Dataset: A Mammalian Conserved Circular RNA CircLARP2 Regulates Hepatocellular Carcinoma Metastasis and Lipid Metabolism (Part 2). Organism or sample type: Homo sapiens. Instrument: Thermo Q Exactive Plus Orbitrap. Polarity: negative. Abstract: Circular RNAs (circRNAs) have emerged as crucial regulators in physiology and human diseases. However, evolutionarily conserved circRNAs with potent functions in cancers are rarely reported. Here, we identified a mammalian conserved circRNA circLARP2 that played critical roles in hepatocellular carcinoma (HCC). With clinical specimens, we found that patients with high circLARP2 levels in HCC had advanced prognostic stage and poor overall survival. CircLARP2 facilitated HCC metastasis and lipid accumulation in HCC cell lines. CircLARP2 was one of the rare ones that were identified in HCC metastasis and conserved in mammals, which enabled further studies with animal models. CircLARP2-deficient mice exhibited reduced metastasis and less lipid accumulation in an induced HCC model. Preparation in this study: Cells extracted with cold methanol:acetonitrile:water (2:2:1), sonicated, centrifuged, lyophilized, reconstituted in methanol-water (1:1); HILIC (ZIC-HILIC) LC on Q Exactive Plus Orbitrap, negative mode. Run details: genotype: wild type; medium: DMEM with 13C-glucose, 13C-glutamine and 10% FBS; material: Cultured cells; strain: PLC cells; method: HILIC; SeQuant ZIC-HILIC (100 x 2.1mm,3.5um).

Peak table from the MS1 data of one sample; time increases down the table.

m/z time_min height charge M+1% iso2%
244.960 0.64 1.6e5 - - -
308.067 0.65 1.1e6 - - -
249.082 0.65 1.1e6 - - -
284.046 0.65 9.9e5 - - -
246.072 0.65 8.4e5 - - -
271.087 0.65 7.4e5 - - -
270.083 0.65 6.7e5 - - -
174.016 0.65 5.7e5 - - -
318.061 0.65 5.5e5 - - -
620.175 0.65 5.5e5 - - -
288.085 0.65 5.0e5 - - -
283.043 0.65 5.0e5 - - -
618.169 0.65 4.8e5 - - -
383.098 0.65 4.2e5 - - -
177.070 0.65 3.6e5 - - -
643.160 0.65 3.3e5 - - -
225.110 0.65 3.2e5 - - -
228.798 0.65 3.2e5 - - -
708.111 0.65 2.8e5 - - -
432.092 0.65 2.7e5 - - -
314.085 0.65 2.7e5 - - -
320.058 0.65 2.2e5 - - -
330.050 0.65 2.2e5 - - -
208.083 0.65 2.1e5 - - -
399.093 0.65 1.6e5 - - -
320.067 0.65 1.6e5 - - -
321.071 0.65 1.5e5 - - -
168.944 0.65 8.8e5 - - -
269.080 0.65 6.7e5 - - -
296.056 0.65 4.9e5 - - -
273.038 0.65 4.9e5 - - -
245.069 0.65 4.3e5 - - -
247.076 0.65 4.3e5 - - -
363.081 0.65 4.3e5 - - -
379.001 0.65 3.9e5 - - -
113.027 0.65 3.9e5 - - -
545.070 0.65 3.0e5 - - -
551.091 0.65 2.7e5 - - -
134.017 0.65 2.6e5 - - -
271.106 0.65 2.2e5 - - -
237.082 0.65 2.1e5 - - -
134.063 0.65 1.9e5 - - -
118.042 0.65 1.7e5 - - -
119.017 0.65 8.1e5 - - -
619.172 0.65 7.4e5 - - -
111.020 0.65 6.4e5 - - -
259.022 0.65 5.5e5 1 13 -
234.028 0.65 5.1e5 - - -
117.010 0.65 2.2e5 - - -
261.048 0.65 2.1e5 - - -
641.153 0.65 1.8e5 - - -
317.128 0.65 1.7e5 - - -
334.063 0.65 1.5e5 - - -
135.021 0.66 8.4e5 - - -
133.014 0.66 5.4e5 - - -
118.033 0.66 4.1e5 - - -
152.029 0.66 3.9e5 - - -
133.061 0.66 3.4e5 - - -
180.859 0.66 2.7e5 - - -
118.014 0.66 2.1e5 - - -
114.019 0.66 2.0e5 - - -
329.068 0.66 2.0e5 - - -
457.157 0.66 1.9e5 - - -
375.991 0.66 1.8e5 - - -
156.925 0.66 1.8e5 - - -
238.019 0.66 1.8e5 - - -
136.024 0.66 8.2e5 - - -
152.046 0.66 4.0e5 - - -
130.051 0.66 3.5e5 - - -
239.077 0.66 1.9e5 - - -
112.023 0.66 1.9e5 - - -
229.012 0.66 1.5e5 - - -
328.045 0.66 1.5e5 - - -
152.883 0.67 5.4e5 - - -
330.071 0.67 4.0e5 - - -
118.030 0.67 3.4e5 - - -
195.080 0.67 3.1e5 - - -
291.040 0.67 2.4e5 - - -
235.075 0.67 1.6e5 - - -
265.042 0.67 6.6e5 - - -
174.861 0.67 1.6e5 - - -
252.778 0.68 4.1e5 - - -
254.775 0.68 2.7e5 - - -
132.057 0.68 1.9e5 - - -
119.947 0.68 2.6e5 - - -
170.847 0.68 2.4e5 - - -
159.845 0.68 1.8e5 - - -
164.839 0.69 6.8e5 - - -
165.844 0.69 5.5e5 - - -
287.746 0.69 3.1e5 - - -
168.850 0.69 2.7e5 - - -
289.743 0.69 2.4e5 - - -
253.843 0.69 2.1e5 - - -
154.898 0.69 1.8e5 - - -
116.928 0.69 6.5e5 - - -
168.949 0.69 1.6e5 - - -
179.842 0.70 5.9e5 - - -
203.844 0.70 3.2e5 - - -
181.838 0.70 2.3e5 - - -
168.832 0.70 1.7e5 - - -
177.845 0.70 7.2e5 - - -
136.910 0.70 4.6e5 - - -
129.867 0.70 3.6e5 - - -
211.831 0.70 1.7e5 - - -
317.111 0.71 9.2e5 1 31 9
271.106 0.71 1.9e5 - - -
348.667 0.71 1.6e5 - - -
271.827 0.71 1.5e5 - - -
154.928 0.72 4.1e5 - - -
312.095 0.72 2.3e5 - - -
200.881 0.72 1.8e5 - - -
235.850 0.72 1.6e5 - - -
343.083 0.72 1.7e5 - - -
224.808 0.72 2.2e5 - - -
346.670 0.72 1.9e5 - - -
243.820 0.73 8.9e5 - - -
288.105 0.73 6.5e5 1 27 7
216.822 0.73 3.6e5 - - -
219.817 0.73 1.7e5 - - -
282.084 0.73 8.9e5 1 17 23
323.078 0.73 5.0e5 - - -
308.067 0.73 2.8e5 - - -
202.848 0.73 2.4e5 - - -
318.061 0.73 2.1e5 - - -
245.817 0.73 1.8e5 - - -
325.075 0.73 1.6e5 1 32 -
221.814 0.73 1.5e5 - - -
267.073 0.74 9.7e5 1 27 -
228.846 0.74 5.8e5 - - -
230.843 0.74 4.0e5 - - -
269.080 0.74 3.5e5 - - -
271.087 0.74 3.5e5 - - -
270.084 0.74 3.1e5 - - -
200.851 0.74 3.0e5 - - -
285.094 0.74 2.3e5 - - -
286.098 0.74 1.9e5 - - -
185.845 0.74 1.0e6 - - -
131.045 0.74 7.1e5 - - -
186.865 0.74 2.6e5 - - -
187.842 0.74 1.8e5 - - -
132.049 0.75 5.7e5 - - -
180.879 0.75 5.3e5 - - -
180.066 0.75 4.1e5 - - -
193.073 0.75 2.9e5 - - -
148.879 0.75 2.5e5 - - -
293.894 0.75 1.6e5 - - -
295.891 0.75 1.5e5 - - -
288.085 0.75 6.3e5 1 31 10
216.899 0.75 4.8e5 - - -
195.080 0.75 4.1e5 - - -
218.896 0.75 2.9e5 - - -
213.889 0.75 2.3e5 - - -
215.886 0.75 2.1e5 - - -
328.115 0.75 1.8e5 - - -
283.068 0.75 1.7e5 - - -
278.828 0.75 1.6e5 - - -
123.878 0.76 2.2e5 - - -
181.930 0.76 2.0e5 - - -
178.920 0.76 1.6e5 - - -
457.158 0.76 4.6e5 1 19 -
441.681 0.77 2.5e5 - - -
443.678 0.77 1.8e5 - - -
257.819 0.77 9.6e5 - - -
439.684 0.77 2.3e5 - - -
418.606 0.77 1.8e5 - - -
117.019 0.78 6.2e5 - - -
138.907 0.78 4.5e5 - - -
283.871 0.78 4.3e5 - - -
281.874 0.78 4.1e5 - - -
245.897 0.78 4.1e5 - - -
259.816 0.78 3.2e5 - - -
187.873 0.78 2.8e5 - - -
416.608 0.78 2.2e5 - - -
118.023 0.78 2.1e5 - - -
135.068 0.78 2.0e5 - - -
178.991 0.78 1.5e5 - - -
119.026 0.78 6.6e5 - - -
120.029 0.78 4.9e5 - - -
247.895 0.78 2.4e5 - - -
255.822 0.79 9.5e5 - - -
210.929 0.79 3.5e5 - - -
220.957 0.79 1.8e5 - - -
119.017 0.79 2.1e5 - - -
189.871 0.79 1.9e5 - - -
112.986 0.81 1.0e6 - - -
215.868 0.81 8.0e5 - - -
217.865 0.82 5.8e5 - - -
144.067 0.82 2.8e5 - - -
157.872 0.82 3.4e5 - - -
135.902 0.82 3.2e5 - - -
155.874 0.83 7.0e5 - - -
172.868 0.83 4.8e5 - - -
128.878 0.84 8.9e5 - - -
265.989 0.84 3.0e5 - - -
134.865 0.84 2.0e5 - - -
276.018 0.85 8.0e5 1 10 -
249.110 0.85 3.6e5 1 29 -
196.894 0.86 1.6e5 - - -
196.028 0.88 5.1e5 1 7 -
180.900 0.89 1.0e6 1 2 -
